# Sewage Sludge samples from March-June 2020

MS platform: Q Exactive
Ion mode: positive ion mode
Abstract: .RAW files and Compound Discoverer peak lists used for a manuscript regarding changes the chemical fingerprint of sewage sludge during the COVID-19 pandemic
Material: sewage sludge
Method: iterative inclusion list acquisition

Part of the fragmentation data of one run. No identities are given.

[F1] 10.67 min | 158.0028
```text
125.0026/100,
97.0079/40,
106.9925/12,
92.0118/4,
90.8591/3
```

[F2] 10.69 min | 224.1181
```text
179.0706/100,
75.7231/95,
133.2198/68,
170.3565/65,
96.1398/56,
77.5044/54,
53.6241/42
```

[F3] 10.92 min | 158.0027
```text
125.0025/100,
97.0081/34,
106.9922/17,
101.8764/4,
117.1325/3
```

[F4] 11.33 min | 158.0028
```text
125.0026/100,
97.0080/34,
106.9921/24,
92.0137/4,
78.9977/3,
50.9484/3
```

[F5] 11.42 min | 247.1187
```text
187.0862/100,
230.0923/21,
159.0915/11,
204.1131/7,
88.0474/5,
84.9114/5,
97.8552/5
```

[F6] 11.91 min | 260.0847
```text
213.0837/100,
179.1228/96,
129.0326/14,
216.0840/14,
87.0751/14,
214.0913/12,
178.1156/11,
260.0842/10,
212.0773/5,
156.9087/5,
86.0972/4,
153.0311/4,
113.0613/4,
83.0051/4
```

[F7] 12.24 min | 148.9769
```text
121.0286/100,
105.0341/76,
65.0394/35,
92.0104/18,
131.8325/15,
121.0399/14,
92.8742/13
```

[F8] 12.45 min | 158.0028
```text
125.0026/100,
97.0081/29,
106.9923/8,
158.0031/3,
50.0782/2
```

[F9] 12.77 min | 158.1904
```text
125.0025/100,
158.1902/67,
97.0081/27,
106.9923/19,
55.9353/12,
146.9612/10,
128.9507/7,
153.9559/5,
135.9452/5,
59.0748/4,
131.9442/4,
66.0032/4
```

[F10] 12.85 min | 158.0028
```text
125.0026/100,
97.0081/33,
106.9923/17,
92.0121/7,
57.0708/5,
77.0008/3,
153.0074/3,
56.0312/3
```

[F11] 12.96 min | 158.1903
```text
125.0027/100,
158.1901/79,
97.0080/38,
106.9925/17,
146.9616/13,
55.9353/9,
128.9509/8,
125.9614/8,
135.9458/5,
89.9889/4,
52.9563/3
```

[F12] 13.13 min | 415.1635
```text
245.0693/100,
263.0795/80,
415.1634/46,
227.0591/31,
380.7174/7,
89.0602/7
```

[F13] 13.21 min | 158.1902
```text
158.1904/100,
125.0026/96,
97.0080/32,
106.9925/14,
146.9610/8,
52.9906/6,
153.8212/6,
92.0104/6,
153.8978/5,
56.9480/4
```

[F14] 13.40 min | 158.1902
```text
158.1902/100,
125.0025/86,
97.0081/38,
106.9925/11,
55.9353/8,
128.9506/7,
146.9614/7,
95.0967/5,
106.0432/4,
59.9833/4,
57.0706/3
```

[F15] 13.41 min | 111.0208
```text
111.0208/100,
78.9950/54,
97.0099/36,
88.0048/19,
55.0551/9,
106.0149/9,
69.0708/5,
69.9344/5
```

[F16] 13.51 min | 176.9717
```text
131.0685/100,
130.0652/12
```

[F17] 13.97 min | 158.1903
```text
158.1904/100,
125.0026/100,
97.0082/31,
106.9923/16,
146.9612/10,
55.9352/9,
153.9563/6,
135.9455/5,
128.9505/5,
115.1224/4
```

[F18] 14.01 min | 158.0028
```text
125.0026/100,
97.0080/29,
106.9924/15,
71.0861/5,
135.0322/4,
59.0201/3
```

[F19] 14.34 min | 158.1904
```text
158.1903/100,
125.0026/75,
97.0081/29,
106.9925/10,
146.9619/9,
153.9561/7,
55.9353/5,
128.9511/4,
57.0709/4
```

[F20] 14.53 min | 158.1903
```text
158.1902/100,
125.0026/88,
97.0081/30,
146.9614/10,
106.9923/9,
55.9353/6,
71.0863/6,
108.9586/4,
153.9548/4,
135.9456/4,
90.0933/3
```

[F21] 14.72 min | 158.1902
```text
158.1902/100,
125.0027/70,
97.0080/33,
106.9924/10,
146.9608/8,
55.9353/6,
125.9613/5,
57.0709/4,
128.9500/4,
67.0581/3,
72.0983/3
```

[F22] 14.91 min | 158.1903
```text
158.1902/100,
125.0026/58,
97.0078/23,
146.9614/6,
106.9922/6,
55.9353/4,
128.9515/4,
57.0708/3
```

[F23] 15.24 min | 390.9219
```text
149.0232/100,
71.0863/12,
57.0708/10,
167.0335/9
```

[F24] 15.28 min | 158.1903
```text
158.1902/100,
125.0025/75,
97.0081/29,
106.9923/15,
55.9353/9,
146.9612/7,
57.0708/5,
125.9606/3,
83.0825/3
```

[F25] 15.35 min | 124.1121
```text
124.1121/100,
83.0610/29,
79.0549/26,
107.0856/15,
92.0119/13,
99.8983/11,
56.9658/10,
55.9352/9,
61.9798/9
```

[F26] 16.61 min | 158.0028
```text
125.0025/100,
97.0080/30,
106.9924/25,
129.8434/4,
58.0149/4,
143.0135/3,
58.9441/3
```

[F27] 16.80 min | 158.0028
```text
125.0025/100,
97.0080/35,
106.9920/17,
143.0134/3
```

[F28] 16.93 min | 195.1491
```text
195.1491/100,
168.9670/28,
153.1021/27,
134.9252/15,
150.9565/13,
89.0605/13,
151.0706/7,
50.9809/5
```

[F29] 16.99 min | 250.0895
```text
156.0475/100,
128.0529/51,
250.0896/29,
84.0809/8,
92.0127/8,
90.0800/7,
136.9011/7,
70.0780/6
```

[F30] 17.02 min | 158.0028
```text
125.0027/100,
97.0081/35,
106.9923/16,
92.0109/7,
96.9247/4,
141.9278/4,
78.9977/4,
55.9654/4,
87.8779/3,
74.9903/3
```

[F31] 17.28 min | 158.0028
```text
125.0025/100,
97.0082/38,
106.9924/14,
140.9143/4,
57.8919/3
```

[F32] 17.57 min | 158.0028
```text
125.0025/100,
97.0081/39,
106.9923/19,
158.0027/4,
65.0840/3
```

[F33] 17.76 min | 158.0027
```text
125.0026/100,
97.0081/37,
106.9922/18,
71.9505/4,
83.9341/3
```

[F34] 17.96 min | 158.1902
```text
125.0026/100,
97.0081/42,
158.1902/19,
106.9923/15,
128.9509/6,
139.0876/5,
146.9620/5,
55.9352/5,
81.0325/5,
92.0106/4,
81.0273/4,
120.0649/4,
135.9456/4,
54.9614/4,
95.0485/4
```

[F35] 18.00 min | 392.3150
```text
149.0232/100,
150.0267/49,
357.2783/12,
57.0707/11,
167.0333/9,
71.0861/8,
109.1006/6,
270.0795/5
```

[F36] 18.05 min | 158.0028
```text
125.0025/100,
97.0080/35,
106.9921/19,
133.1099/4
```

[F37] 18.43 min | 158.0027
```text
125.0026/100,
97.0081/33,
106.9923/14,
115.9653/4,
106.0710/4,
91.0981/3,
59.0269/3
```

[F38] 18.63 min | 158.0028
```text
125.0027/100,
97.0081/31,
106.9923/21
```

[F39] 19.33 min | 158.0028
```text
125.0026/100,
97.0081/27,
106.9923/13,
57.0708/6,
116.8976/5,
95.0496/4,
92.0138/4,
131.9971/4,
85.1017/4
```

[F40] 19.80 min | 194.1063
```text
135.0438/100,
58.0661/21,
149.0598/18,
188.9239/13,
121.0573/10,
149.9571/10,
175.9255/10
```

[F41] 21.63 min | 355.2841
```text
179.0338/100,
197.0442/51,
299.0900/24,
57.0707/15,
355.2835/11,
235.0969/6,
71.0861/6,
127.1119/4,
95.0862/4,
92.0131/4,
77.0776/3
```

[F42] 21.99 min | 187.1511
```text
93.0371/100,
181.9511/31,
55.9352/26,
163.9407/21,
90.9482/14,
88.0220/14,
146.9612/13,
128.9504/13,
123.9456/12,
153.9561/11,
75.0269/10,
135.9452/8,
118.9674/8,
113.9632/7,
54.0391/6
```

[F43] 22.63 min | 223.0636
```text
223.0637/100,
139.9718/33,
121.0947/30,
67.0001/29
```

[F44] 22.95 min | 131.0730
```text
131.0731/100,
125.9611/22,
107.9510/7,
97.0098/7,
89.9406/5,
71.9301/5,
72.9379/3,
98.9420/3
```

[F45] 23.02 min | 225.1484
```text
225.1484/100,
100.1125/14,
143.1177/5,
187.7817/5,
61.0404/4,
73.0177/4
```

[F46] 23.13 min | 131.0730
```text
131.0729/100,
125.9611/15,
97.0098/8,
107.9508/4,
71.9302/4,
89.9403/3,
88.0046/2,
80.9318/2,
101.9530/2,
89.0282/2,
79.1097/2,
115.8377/2,
63.9661/2
```

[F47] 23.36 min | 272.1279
```text
241.2353/100,
255.2509/12,
240.2318/10,
72.0815/3,
201.0554/3,
272.1272/3,
57.0708/3,
184.1781/3
```

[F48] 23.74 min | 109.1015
```text
67.0551/100,
67.9357/77,
109.1014/69,
81.0705/24,
82.9405/6
```

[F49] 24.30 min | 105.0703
```text
105.0703/100,
95.0495/22,
79.0549/14,
103.0546/9,
66.9118/3
```

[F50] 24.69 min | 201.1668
```text
93.0371/100,
57.0709/16,
75.0268/15,
57.0344/5,
81.0007/4,
114.0556/3,
187.2365/3,
88.9843/3
```

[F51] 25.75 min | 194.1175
```text
194.1166/100,
135.0439/60,
188.9247/21,
58.0660/15,
149.0595/14
```

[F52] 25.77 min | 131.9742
```text
121.9664/100,
62.9299/83,
90.9038/61,
86.0971/22,
126.9244/12,
108.9140/9,
122.0196/8,
97.0097/7,
99.0037/6,
90.9483/5,
100.0249/5,
118.0351/5,
113.9639/4,
108.9589/3,
80.9405/3,
88.0045/3,
103.9560/3,
72.9377/3
```

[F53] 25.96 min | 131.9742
```text
90.9038/100,
121.9664/23,
126.9244/21,
62.9299/16,
108.9142/15,
86.0971/10,
97.0098/8,
72.9379/8,
113.9638/8,
90.9482/6,
122.0196/6,
131.9744/5,
88.0048/4,
55.9353/4,
108.9586/3,
100.0249/3,
98.0078/3
```

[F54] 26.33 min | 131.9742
```text
90.9038/100,
121.9663/49,
62.9299/46,
86.0970/39,
122.0194/28,
126.9243/28,
97.0100/24,
108.9143/17,
99.0036/13,
100.0247/12,
118.0353/11,
88.0049/10,
98.0076/10,
131.9741/7,
106.0153/7,
114.9973/5,
60.9438/4,
55.9980/4
```

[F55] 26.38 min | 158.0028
```text
125.0026/100,
102.0917/36,
97.0080/27,
57.0709/14,
106.9919/10,
118.9007/7,
140.8139/6,
111.8838/6
```

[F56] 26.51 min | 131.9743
```text
90.9038/100,
121.9663/60,
86.0970/50,
62.9299/39,
122.0194/34,
97.0098/29,
126.9247/25,
88.0048/20,
108.9140/19,
100.0248/15,
99.0035/13,
115.9641/11,
118.0354/10,
89.0023/9,
72.9377/7,
98.0080/6,
90.9481/6,
72.0814/5
```

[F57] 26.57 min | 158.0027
```text
125.0026/100,
102.0916/47,
97.0081/36,
106.9920/17,
57.0707/12
```

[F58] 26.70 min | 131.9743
```text
90.9038/100,
121.9662/54,
86.0970/50,
62.9299/45,
97.0103/30,
122.0195/29,
126.9244/24,
108.9140/19,
100.0248/17,
88.0048/15,
118.0352/15,
98.0075/12,
99.0037/9,
131.9743/9,
90.9480/8,
115.9642/7,
76.0526/6,
72.9377/6
```

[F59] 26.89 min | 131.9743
```text
90.9037/100,
121.9665/47,
86.0969/45,
62.9299/38,
122.0192/27,
97.0099/23,
126.9246/17,
100.0247/17,
108.9142/16,
98.0076/15,
88.0048/13,
131.9747/12,
118.0349/9,
99.0036/8,
89.0026/7,
90.9481/7,
106.0151/6,
72.9379/5
```

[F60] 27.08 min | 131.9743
```text
90.9037/100,
121.9662/53,
62.9300/39,
86.0970/36,
122.0195/26,
126.9245/19,
100.0248/15,
99.0038/14,
97.0101/14,
108.9142/14,
118.0351/13,
88.0048/10,
90.9480/9,
72.9378/6,
91.9881/6,
81.8677/5,
56.9819/5,
53.8974/4
```

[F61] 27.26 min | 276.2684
```text
276.2678/100,
91.0547/68,
58.0660/26,
184.2058/25
```

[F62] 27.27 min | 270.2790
```text
212.2368/100,
58.0661/61,
270.2787/55,
158.0839/16,
178.0495/5
```

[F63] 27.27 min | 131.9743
```text
90.9037/100,
62.9298/51,
86.0968/48,
121.9662/48,
122.0195/38,
100.0247/21,
97.0098/19,
126.9246/16,
99.0039/15,
88.0047/15,
108.9141/12,
118.0351/11,
131.9742/10,
92.0146/9,
92.0096/8,
72.9376/5
```

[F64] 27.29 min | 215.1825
```text
93.0372/100,
198.0786/53,
75.0266/9,
95.0859/9,
168.0804/6,
181.1420/5,
85.9514/5,
111.0479/4
```

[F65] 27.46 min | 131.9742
```text
90.9038/100,
121.9664/61,
86.0970/59,
62.9299/45,
97.0099/28,
122.0194/24,
100.0247/22,
126.9243/19,
98.0078/17,
99.0035/17,
118.0353/17,
108.9142/13,
115.8428/9,
72.9378/8,
87.9423/7,
96.9094/6,
131.9742/6
```

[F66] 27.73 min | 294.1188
```text
181.9938/100,
135.9884/93,
163.9832/20,
71.0863/13,
57.0708/13,
136.9724/8,
108.9782/2
```

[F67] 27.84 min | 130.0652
```text
130.0652/100,
87.0046/19,
97.0080/12,
96.0098/9,
113.9640/6,
84.0451/5,
120.0237/4,
74.0975/2,
60.0563/2
```

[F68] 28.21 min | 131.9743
```text
90.9038/100,
121.9663/62,
62.9299/43,
86.0970/43,
122.0192/28,
97.0099/27,
126.9244/23,
108.9142/20,
100.0248/18,
88.0049/13,
98.0076/12,
99.0038/12,
118.0352/10,
90.9482/7,
114.8778/6,
103.0419/6,
108.9579/5,
56.9726/5
```

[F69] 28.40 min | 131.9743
```text
90.9038/100,
121.9663/65,
62.9299/53,
86.0971/52,
126.9246/22,
97.0100/21,
122.0194/20,
108.9144/18,
118.0350/17,
88.0046/17,
98.0076/14,
72.9379/10,
99.0040/10,
100.0247/8,
90.9482/7,
55.9354/5
```

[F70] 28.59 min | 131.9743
```text
90.9038/100,
121.9663/52,
86.0970/48,
62.9299/42,
97.0100/33,
122.0195/18,
98.0077/18,
126.9244/18,
108.9144/16,
89.0024/12,
88.0048/11,
100.0248/10,
99.0036/9,
106.0149/8,
118.0350/7,
90.9482/7,
115.9638/6,
131.9746/6
```

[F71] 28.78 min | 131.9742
```text
90.9038/100,
62.9299/46,
121.9662/43,
86.0969/42,
97.0098/33,
126.9244/24,
122.0193/19,
108.9140/18,
100.0246/14,
98.0076/12,
118.0353/10,
106.0149/10,
88.0046/9,
99.0037/8,
107.0127/8,
115.9642/7,
89.0026/6,
131.9744/6
```

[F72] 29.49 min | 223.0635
```text
223.0634/100,
207.0328/18,
145.0648/12,
77.0195/8,
69.0706/8,
149.0245/8,
91.0577/8
```

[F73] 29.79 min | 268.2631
```text
268.2631/100,
263.0938/38,
179.0520/13,
92.0108/11,
57.0709/8,
243.0675/7,
70.9585/7,
125.1046/6,
71.0861/5,
54.0601/5
```

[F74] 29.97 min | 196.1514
```text
91.0579/100,
173.1354/53,
107.0525/18,
81.0704/13,
79.0216/13,
105.0734/13,
93.0372/9,
196.1514/6,
81.0009/6,
61.0113/4,
95.0163/4,
109.0680/4,
73.0476/3,
145.1044/3,
96.9958/3,
191.1461/3,
62.9905/3,
117.0731/3
```
